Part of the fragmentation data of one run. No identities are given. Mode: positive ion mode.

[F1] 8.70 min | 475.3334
372.827	79
472.226	100

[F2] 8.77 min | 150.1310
120.081	4
134.098	9
135.105	47
136.112	5
148.114	2
150.128	100

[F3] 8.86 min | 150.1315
120.081	4
134.096	13
135.106	43
136.110	3
150.129	100

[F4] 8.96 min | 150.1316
134.099	9
135.105	43
136.109	4
148.085	2
150.129	100

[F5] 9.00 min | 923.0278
247.931	26
342.912	28
453.943	70
565.952	79
657.970	43
677.975	80
678.962	36
686.070	29
789.992	45
923.022	100

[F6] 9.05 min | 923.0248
299.931	15
433.948	16
453.952	15
543.959	25
565.954	20
677.968	100
720.365	13
789.990	31
791.554	14
923.013	61

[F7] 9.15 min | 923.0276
321.934	39
433.944	37
453.948	34
454.927	29
546.978	41
565.958	50
677.974	94
789.987	100
790.978	47
888.128	30

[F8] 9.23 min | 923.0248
247.931	22
329.991	22
433.946	24
565.948	36
657.975	24
677.973	60
678.985	28
789.983	83
790.992	25
923.014	100

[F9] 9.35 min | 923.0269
250.922	23
341.943	29
431.940	29
453.939	22
454.945	27
565.963	42
677.978	75
678.986	23
789.989	100
923.016	93

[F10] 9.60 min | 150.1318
134.095	6
134.943	3
135.104	45
150.129	100

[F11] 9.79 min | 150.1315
134.092	16
135.105	56
136.110	5
150.129	100

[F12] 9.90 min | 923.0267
256.968	18
321.932	40
339.946	27
452.922	16
545.944	35
565.959	72
584.960	17
657.960	21
677.978	100
789.987	62

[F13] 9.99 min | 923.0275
299.943	24
321.937	33
433.961	22
545.963	35
565.975	62
657.982	18
677.992	54
678.965	25
790.010	60
923.029	100

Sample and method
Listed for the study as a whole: unidentified soil organisms, unidentified plant colonizing microorganisms
Acquired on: micrOTOF-Q II
Preparation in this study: Swabs soaked in ethyl acetate used to sample plant surfaces and soil; extracts analysed by LC-MS on a micrOTOF-Q II.
Run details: extract: ethyl acetate; material: leaf swab
Title: Tomato Plant 3D Swabs with controls
